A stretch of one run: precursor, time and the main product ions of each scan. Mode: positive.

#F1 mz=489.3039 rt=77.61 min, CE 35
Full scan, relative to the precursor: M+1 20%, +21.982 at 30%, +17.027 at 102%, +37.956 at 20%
147.0765 <10.1>
215.2522 <18.6>
221.0500 <7.6>
233.2676 <13.0>
251.1881 <20.8>
269.0761 <5.1>
307.1583 <15.9>
325.3263 <100.0>
452.8961 <4.3>
471.4149 <48.7>

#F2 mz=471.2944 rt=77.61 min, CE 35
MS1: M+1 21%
217.1578 <26.1>
235.1468 <19.3>
307.3255 <10.4>
309.3142 <100.0>
325.2839 <9.2>
343.3256 <17.1>
399.3944 <8.5>
417.3934 <33.1>
435.4267 <27.8>
453.3492 <47.8>

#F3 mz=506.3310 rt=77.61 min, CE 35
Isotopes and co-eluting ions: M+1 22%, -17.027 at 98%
216.8095 <4.5>
309.3142 <4.9>
326.9794 <25.1>
369.1603 <4.8>
424.9364 <3.5>
460.0424 <3.6>
471.2740 <100.0>
487.8592 <12.9>
488.7517 <56.8>
490.1306 <6.5>

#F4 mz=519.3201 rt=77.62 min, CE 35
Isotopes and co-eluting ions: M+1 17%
184.9869 <28.9>
271.1412 <1.1>
421.4604 <5.4>
501.4076 <100.0>

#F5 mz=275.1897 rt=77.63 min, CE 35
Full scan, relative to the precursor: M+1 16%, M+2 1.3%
131.0284 <1.5>
145.0242 <100.0>
162.9854 <68.0>
257.1559 <33.1>

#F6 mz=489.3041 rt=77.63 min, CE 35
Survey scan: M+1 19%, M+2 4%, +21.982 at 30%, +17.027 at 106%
147.0109 <11.9>
215.1488 <15.1>
221.1492 <13.1>
233.2424 <12.9>
251.1486 <21.2>
289.2883 <10.6>
307.3247 <14.7>
325.3296 <100.0>
453.4068 <6.1>
471.3007 <56.2>

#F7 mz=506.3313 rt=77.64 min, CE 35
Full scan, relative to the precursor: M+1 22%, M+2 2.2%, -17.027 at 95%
277.1086 <6.1>
327.0487 <60.1>
439.3112 <6.3>
455.6643 <7.9>
460.2949 <10.7>
471.2354 <100.0>
478.0810 <10.6>
487.3853 <10.2>
488.5326 <42.2>
489.2022 <26.9>

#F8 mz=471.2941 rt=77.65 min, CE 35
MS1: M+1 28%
217.1750 <21.8>
235.1585 <15.8>
307.3760 <7.5>
309.3283 <100.0>
325.2460 <12.7>
343.3038 <15.4>
399.3851 <7.0>
417.4229 <27.2>
435.4161 <24.0>
453.2831 <39.1>

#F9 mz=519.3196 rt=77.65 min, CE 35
185.1208 <31.2>
271.2195 <2.3>
421.4653 <9.1>
501.4271 <100.0>

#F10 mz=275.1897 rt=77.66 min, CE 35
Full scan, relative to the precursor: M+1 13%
145.0077 <100.0>
162.9760 <65.8>
257.1741 <36.8>

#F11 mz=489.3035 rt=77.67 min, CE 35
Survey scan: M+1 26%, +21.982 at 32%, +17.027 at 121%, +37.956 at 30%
147.0385 <12.1>
215.1232 <15.0>
221.2099 <6.3>
233.2921 <15.5>
251.1305 <20.2>
269.1640 <4.4>
289.3380 <14.5>
307.2728 <15.1>
325.2411 <100.0>
471.4379 <31.4>

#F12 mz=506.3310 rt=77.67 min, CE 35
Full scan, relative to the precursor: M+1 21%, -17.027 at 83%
235.2910 <7.9>
309.3164 <9.3>
327.1784 <28.5>
394.0306 <7.5>
460.5027 <7.7>
471.4462 <100.0>
487.8556 <32.5>
488.4881 <36.3>
489.1220 <59.7>
497.4550 <14.7>

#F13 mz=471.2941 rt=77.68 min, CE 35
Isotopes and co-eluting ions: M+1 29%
217.2250 <16.9>
235.1709 <16.3>
309.2550 <100.0>
325.3000 <13.3>
343.3225 <16.9>
399.3841 <8.4>
417.3663 <29.7>
430.1670 <9.3>
435.3136 <25.4>
453.3098 <37.1>

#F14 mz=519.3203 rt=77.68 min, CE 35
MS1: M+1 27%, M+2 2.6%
184.0348 <1.1>
185.1123 <28.2>
271.1828 <3.1>
421.4182 <8.5>
501.3889 <100.0>

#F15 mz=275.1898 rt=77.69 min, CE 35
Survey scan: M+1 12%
131.0356 <1.3>
145.0100 <100.0>
163.0593 <67.4>
257.2247 <36.2>

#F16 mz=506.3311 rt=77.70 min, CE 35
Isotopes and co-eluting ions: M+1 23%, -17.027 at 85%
235.2739 <13.4>
326.6833 <10.2>
327.3450 <37.2>
408.4152 <11.0>
409.3843 <10.8>
425.4208 <10.4>
471.3957 <100.0>
488.0805 <83.7>
488.9101 <42.9>
489.5533 <12.7>

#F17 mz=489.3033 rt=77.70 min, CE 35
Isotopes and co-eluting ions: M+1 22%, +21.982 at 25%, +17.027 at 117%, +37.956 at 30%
146.8743 <9.8>
215.2382 <15.7>
221.0980 <4.8>
233.2757 <16.3>
251.2259 <22.0>
289.2135 <10.4>
307.2437 <15.6>
325.2208 <100.0>
453.2859 <4.1>
471.3250 <35.5>

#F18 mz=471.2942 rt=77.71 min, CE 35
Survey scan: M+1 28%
217.1817 <17.9>
235.2936 <18.3>
307.2956 <8.7>
309.2720 <100.0>
325.3203 <13.6>
343.2737 <13.4>
417.3394 <33.6>
430.0791 <10.4>
435.4220 <23.3>
453.3925 <36.8>

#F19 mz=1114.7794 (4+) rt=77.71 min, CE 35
523.1869 <54.8>
613.9597 <34.6>
746.1958 <24.6>
818.3932 <43.7>
1072.2075 <92.6>
1106.2988 <40.6>
1116.8525 <56.8>
1340.0717 <100.0>
1391.6771 <39.6>
1846.9641 <56.6>

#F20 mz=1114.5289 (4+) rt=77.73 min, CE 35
414.4522 <44.8>
637.4549 <41.5>
647.5289 <57.8>
813.8032 <54.4>
868.2812 <41.6>
966.0286 <36.6>
983.6344 <78.7>
1116.2416 <75.4>
1367.4796 <56.1>
1588.6234 <100.0>

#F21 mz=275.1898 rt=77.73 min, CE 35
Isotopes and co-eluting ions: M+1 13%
145.0082 <100.0>
162.9951 <61.0>
257.1885 <33.0>

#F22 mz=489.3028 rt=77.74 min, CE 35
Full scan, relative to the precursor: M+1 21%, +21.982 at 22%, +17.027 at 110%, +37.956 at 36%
146.9478 <13.0>
215.2062 <17.4>
221.0428 <6.3>
233.1902 <14.7>
251.3020 <16.8>
289.2791 <15.2>
307.3196 <18.4>
325.3543 <100.0>
470.6764 <7.6>
471.4827 <38.6>

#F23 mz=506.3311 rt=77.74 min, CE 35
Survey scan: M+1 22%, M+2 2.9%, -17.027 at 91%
327.2181 <31.7>
379.7023 <17.4>
462.2073 <18.7>
470.4229 <20.6>
471.3789 <100.0>
487.5137 <21.6>
488.3757 <76.6>
489.1407 <44.2>
491.1357 <32.8>
497.1988 <18.1>

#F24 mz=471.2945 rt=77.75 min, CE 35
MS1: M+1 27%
217.1708 <20.6>
235.1819 <22.5>
307.2812 <9.4>
309.3525 <100.0>
325.2929 <20.3>
343.3351 <19.7>
417.3412 <36.2>
429.6916 <10.3>
435.3920 <30.6>
453.2597 <52.8>

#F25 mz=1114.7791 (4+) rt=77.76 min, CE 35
688.2197 <57.5>
726.4620 <32.0>
810.4280 <33.7>
870.5675 <29.1>
886.8962 <49.5>
896.4904 <26.1>
1053.9745 <50.9>
1070.9845 <28.8>
1103.3779 <100.0>
1349.4985 <27.6>

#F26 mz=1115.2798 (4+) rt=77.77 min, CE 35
940.5206 <15.9>
970.4542 <24.3>
1069.4216 <17.5>
1081.4349 <100.0>
1093.2876 <21.6>
1096.7620 <19.1>
1311.8596 <18.7>
1314.7241 <23.1>
1392.3988 <37.6>
1505.0902 <29.9>

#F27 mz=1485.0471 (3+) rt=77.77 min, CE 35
695.3157 <100.0>
923.8783 <81.4>

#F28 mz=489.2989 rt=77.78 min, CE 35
147.0138 <9.3>
215.2577 <15.1>
221.0568 <7.8>
233.2259 <17.5>
251.2552 <15.4>
289.2639 <14.8>
307.3457 <19.6>
325.2656 <100.0>
470.8540 <7.1>
471.4681 <35.1>

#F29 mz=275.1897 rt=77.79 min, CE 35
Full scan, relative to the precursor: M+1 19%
131.0813 <1.2>
145.0291 <100.0>
162.9809 <70.0>
257.1825 <38.6>

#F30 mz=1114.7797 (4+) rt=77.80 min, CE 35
515.5364 <29.2>
717.7054 <39.0>
754.7081 <10.4>
763.2246 <26.9>
967.7418 <29.0>
1059.9956 <30.1>
1068.6133 <46.7>
1096.9082 <100.0>
1555.7859 <16.1>

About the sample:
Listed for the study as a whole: Petroselinum crispum, blank sample
Acquired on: LTQ-FT (Thermo Fisher Scientific)
Sample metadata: treatment: cultivation shelf grown, 15N labeled; organism: Petroselinum crispum; tissue: shoot; cultivar: Paramount
Project: LC-MS analysis of parsley
